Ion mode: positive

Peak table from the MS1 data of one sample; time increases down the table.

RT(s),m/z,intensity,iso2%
20,356.909,6.4e3,-
20,660.811,6.1e3,-
20,524.837,5.7e3,-
20,189.160,5.4e3,-
20,750.956,5.3e3,-
20,780.812,5.2e3,-
20,236.907,5.0e3,-
20,592.826,5.0e3,-
20,372.885,4.7e3,-
20,209.050,4.6e3,-
20,345.028,4.4e3,-
20,178.059,4.2e3,-
20,122.924,7.4e4,-
20,478.840,6.7e4,-
20,598.843,6.2e4,-
20,530.854,5.8e4,-
20,158.965,5.7e4,-
20,514.880,5.3e4,-
20,582.867,5.1e4,-
20,430.917,4.9e4,-
20,666.832,4.5e4,-
20,734.816,4.5e4,-
20,174.938,4.5e4,-
20,219.083,4.3e4,-
20,650.856,3.8e4,-
20,190.913,3.7e4,-
20,718.844,3.6e4,-
20,362.929,3.5e4,-
20,802.806,3.4e4,-
20,750.793,3.3e4,17
20,546.827,3.3e4,-
20,410.853,3.3e4,-
20,614.816,3.3e4,-
20,682.804,2.9e4,-
20,359.002,2.9e4,-
20,870.794,2.5e4,-
20,786.831,2.4e4,-
20,106.950,2.1e4,-
20,886.767,2.0e4,-
20,216.017,1.9e4,-
20,326.889,1.9e4,-
20,498.905,1.9e4,-
20,566.894,1.9e4,-
20,206.886,1.7e4,-
20,260.899,1.5e4,-
20,854.824,1.5e4,-
20,494.813,1.5e4,-
20,954.758,1.4e4,-
20,938.779,1.4e4,-
20,371.034,1.3e4,-
20,634.881,1.2e4,-
20,310.915,1.2e4,-
20,766.761,1.2e4,-
20,702.871,1.2e4,-
20,834.752,1.2e4,-
20,698.776,1.0e4,-
20,244.926,9.9e3,-
20,355.060,8.2e3,-
20,124.922,8.2e3,-
20,922.807,8.0e3,-
20,578.942,7.9e3,-
20,90.976,7.6e3,-
20,532.852,7.3e3,-
20,770.857,7.1e3,-
20,574.998,6.4e3,-
20,616.815,6.4e3,-
20,548.827,6.1e3,-
20,698.941,6.1e3,-
20,684.804,6.0e3,-
20,336.845,5.5e3,-
20,736.818,5.3e3,-
20,351.992,4.8e3,-
20,834.918,4.7e3,-
20,380.902,4.7e3,-
20,838.848,4.7e3,-
20,294.940,3.9e3,-
20,361.002,3.9e3,-
20,516.879,3.8e3,-
20,235.059,6.7e4,-
20,251.032,1.8e4,-
20,197.101,8.0e3,-
20,387.009,7.9e3,-
20,491.891,7.8e3,-
20,213.076,5.7e3,-
20,179.092,5.0e3,-
21,223.947,2.2e4,-
21,207.973,1.9e4,-
21,239.921,1.1e4,-
21,165.988,8.2e3,-
21,150.015,6.1e3,-
21,317.943,5.4e3,-
21,228.038,1.5e4,-
21,180.904,1.1e4,-
21,164.930,1.1e4,-
21,201.933,8.2e3,-
21,196.878,6.0e3,-
21,229.982,3.9e3,-
21,305.962,3.7e3,-
21,222.031,7.1e4,-
21,169.986,1.7e4,-
21,156.077,1.5e4,-
21,353.055,1.0e4,-
21,221.020,9.9e3,-
21,110.071,9.6e3,-
21,185.959,7.1e3,-
21,151.047,7.1e3,-
21,332.989,5.6e3,-
21,189.136,4.9e3,-
21,260.027,4.9e3,-
21,289.947,4.7e3,-
21,162.956,4.2e3,-
22,130.050,7.7e4,-
22,163.115,2.1e4,-
22,192.025,1.1e4,-
22,326.014,8.6e3,-
22,316.995,7.0e3,-
22,320.975,6.5e3,-
22,290.966,6.4e3,-
22,298.995,5.9e3,-
22,124.999,5.6e3,-
22,238.046,4.9e3,-
22,344.034,4.1e3,-
22,400.054,4.0e3,-
22,304.162,3.8e3,-
22,381.082,4.2e4,-
22,283.020,3.1e4,-
22,148.060,2.9e4,-
22,221.187,1.1e4,-
22,241.032,1.1e4,-
22,159.076,8.8e3,-
22,84.044,7.8e3,-
22,305.001,7.7e3,-
22,268.985,4.4e3,-
22,489.116,3.9e3,-
22,324.049,4.7e3,-
22,261.038,4.6e3,-
22,382.079,4.6e3,-
22,543.138,7.5e4,9
22,214.091,3.2e4,-
22,129.065,1.4e4,-
22,114.065,1.1e4,-
22,112.999,1.1e4,-
22,663.096,4.4e3,-
23,90.055,4.4e4,-
23,332.097,4.4e4,-
23,449.081,4.1e4,9
23,274.093,2.9e4,-
23,465.052,1.8e4,15
23,292.104,1.2e4,-
23,114.067,1.0e4,-
23,527.399,7.8e3,-
23,147.119,7.6e3,-
23,136.048,7.3e3,-
23,641.104,7.2e3,-
23,471.062,7.1e3,-
23,354.079,6.3e3,-
23,487.033,5.5e3,-
23,310.115,4.8e3,-
23,138.055,4.5e3,-
23,705.190,3.8e4,10
23,102.091,3.4e4,-
23,116.071,3.1e4,-
23,142.123,9.0e3,-
23,298.055,9.0e3,-
23,803.158,5.6e3,-
23,228.978,5.3e3,-
23,809.176,5.0e3,-
23,329.195,4.8e3,-
23,247.044,3.7e4,-
23,345.215,1.3e4,-
23,348.071,1.2e4,-
23,851.271,9.8e3,-
23,247.202,5.2e3,-
23,272.068,4.4e3,-
23,272.173,3.7e3,-
24,125.070,2.7e4,-
24,277.103,1.3e4,-
24,361.188,1.1e4,-
24,314.086,8.5e3,-
24,112.050,8.3e3,-
24,346.040,8.2e3,-
24,327.070,7.7e3,-
24,353.095,7.3e3,-
24,324.058,6.4e3,-
24,188.129,6.3e3,-
24,111.054,6.1e3,-
24,212.092,5.4e3,-
24,363.190,5.3e3,-
24,316.104,4.7e3,-
24,542.369,4.2e3,-
24,136.060,4.1e3,-
24,596.177,3.8e3,-
24,192.160,1.1e4,-
24,405.213,6.1e3,-
24,111.056,5.8e3,-
24,374.106,5.2e3,-
24,334.116,4.2e3,-
24,176.125,3.7e3,-
25,193.931,5.4e3,-
25,177.957,6.3e4,-
25,218.983,7.8e3,-
25,172.957,5.0e3,-
25,161.981,4.5e3,-
25,131.930,3.7e3,-
25,136.932,1.4e4,-
25,249.046,3.9e3,-
26,265.023,1.9e4,-
26,130.526,4.7e3,-
26,139.531,4.9e3,-
26,236.073,1.6e4,-
27,156.042,5.9e3,-
27,195.968,1.6e4,-
27,169.038,5.2e3,-
28,203.225,4.0e3,-
28,232.013,5.0e3,-
30,123.040,6.1e3,-
30,257.979,4.5e3,-
31,255.006,4.2e3,-
31,214.918,1.2e4,-
31,255.945,4.2e3,-
31,215.923,3.3e4,-
31,316.055,3.0e4,-
31,88.953,2.2e4,-
31,198.942,1.5e4,-
31,77.039,1.2e4,-
31,100.113,8.1e3,-
31,151.036,6.4e3,-
32,160.134,1.5e4,-
32,277.103,9.0e3,-
32,111.055,7.2e3,-
32,125.070,3.3e4,-
32,202.038,6.0e3,-
32,515.144,1.1e4,-
33,112.050,1.1e4,-
33,361.184,1.0e4,-
33,596.171,9.3e3,-
33,327.067,8.7e3,-
33,113.034,7.6e3,-
33,186.113,7.0e3,-
33,324.059,6.6e3,-
33,362.009,5.9e3,-
33,192.159,7.4e3,-
33,346.035,4.3e3,-
33,219.020,5.6e4,-
33,188.024,3.8e4,-
33,170.012,1.5e4,-
33,237.027,1.5e4,-
33,110.009,1.3e4,-
33,152.003,1.2e4,-
33,234.028,1.2e4,-
33,241.000,1.1e4,-
33,297.014,9.9e3,-
33,226.961,9.4e3,-
33,201.007,8.8e3,-
33,110.975,8.0e3,-
33,309.048,7.0e3,-
33,206.034,6.9e3,-
33,393.002,6.9e3,-
33,167.510,6.6e3,-
33,136.024,6.5e3,-
33,158.505,6.2e3,-
33,424.995,5.3e3,-
33,231.082,4.2e3,-
33,154.035,4.1e3,-
33,343.019,3.9e3,-
34,113.964,2.0e4,4
34,346.997,1.8e4,-
34,252.988,9.5e3,-
34,154.990,8.2e3,-
34,266.020,4.3e3,-
34,315.023,4.2e3,-
34,365.005,4.1e3,-
34,377.022,3.8e3,-
34,229.049,3.8e3,-
34,302.971,1.1e4,-
34,320.980,3.8e3,-
34,148.043,7.5e3,-
35,133.032,4.5e4,-
35,150.059,2.3e4,-
35,258.946,6.6e3,-
35,324.046,6.4e3,-
35,317.981,3.8e3,-
35,308.090,1.6e4,-
36,119.035,3.1e4,-
36,137.320,2.4e4,-
36,193.003,1.5e4,-
36,205.021,1.3e4,16
36,295.063,1.1e4,-
36,357.036,9.5e3,-
36,272.967,9.2e3,-
36,374.027,7.6e3,-
36,409.001,4.9e3,-
36,311.031,4.3e3,-
36,237.989,1.7e4,-
36,117.520,7.5e3,-
36,239.009,5.7e3,-
36,350.953,3.9e3,-
37,139.987,4.3e3,-
38,229.152,5.5e3,-
38,128.951,1.4e4,-
39,220.023,6.2e3,-
40,236.070,1.3e4,-
40,282.119,7.8e3,-
40,405.208,7.8e3,-
41,158.154,1.7e4,-
41,255.003,6.2e3,-
41,296.031,5.7e3,-
41,250.025,5.4e3,-
41,320.945,4.9e3,-
41,236.992,2.7e4,-
41,348.069,2.5e4,-
41,136.014,1.2e4,-
41,130.050,9.5e3,-
41,334.114,4.2e3,-
41,227.035,3.9e3,-
41,278.020,3.7e3,-
41,273.038,5.8e3,-
41,316.102,4.1e3,-
42,248.149,1.9e4,-
44,141.958,2.1e4,-
46,220.023,9.4e3,-
46,236.073,1.5e4,-
46,203.034,1.6e4,-
47,159.968,1.6e4,-
47,173.000,4.4e3,-
48,206.048,6.9e3,-
49,258.130,4.7e3,-
49,181.025,1.1e4,-
49,196.986,3.7e3,-
50,203.008,1.5e4,-
50,152.056,1.4e4,-
50,380.991,4.3e3,-
50,329.027,7.1e4,2
50,261.057,3.6e4,-
50,412.980,6.1e3,-
50,180.540,4.0e3,-
50,192.007,4.0e3,-
50,397.004,3.8e3,-
50,113.034,2.4e4,-
50,171.534,1.4e4,-
50,313.051,1.3e4,17
50,346.018,7.2e3,-
50,347.039,6.6e3,-
50,388.066,5.0e3,-
50,210.020,4.7e3,-
50,264.051,4.6e3,-
50,405.057,4.2e3,-
51,162.529,7.6e3,-
51,251.084,5.2e3,-
51,464.095,4.6e3,-
52,204.061,4.7e3,-
52,182.081,7.6e4,-
52,123.044,4.8e4,-
52,119.049,3.3e4,-
52,147.044,3.2e4,-
52,266.033,2.3e4,-
52,95.049,1.3e4,-
52,91.054,9.8e3,-
52,283.024,7.1e3,-
52,317.997,4.4e3,-
52,349.986,5.0e3,-
54,220.026,9.6e3,-
54,360.022,3.9e3,-
55,344.057,4.4e3,-
55,322.076,5.1e3,-
55,189.007,4.3e3,-
55,205.064,1.4e4,-
55,132.102,7.8e3,-
56,216.053,1.0e4,-
56,86.096,6.2e3,-
57,255.000,4.1e3,-
57,257.979,1.1e4,-
57,195.962,5.1e3,-
58,145.001,4.6e3,-
58,236.070,1.8e4,-
58,158.028,2.3e4,-
59,176.038,3.4e4,-
60,216.056,3.3e4,-
60,292.083,4.2e3,-
61,132.102,2.8e4,-
61,86.096,1.3e4,-
61,359.042,5.7e3,-
61,234.065,5.6e3,-
61,327.057,4.7e3,-
61,347.149,4.5e3,-
61,301.143,3.9e3,-
61,229.087,3.9e3,-
61,300.005,6.6e3,-
61,233.043,4.5e3,-
61,97.992,7.3e4,-
61,279.095,5.6e4,-
61,316.055,3.4e4,-
61,88.954,2.2e4,-
61,198.942,1.4e4,-
61,77.039,1.3e4,-
61,188.920,1.2e4,-
61,318.880,1.1e4,-
61,88.023,1.0e4,-
61,350.836,9.0e3,-
61,368.846,6.5e3,-
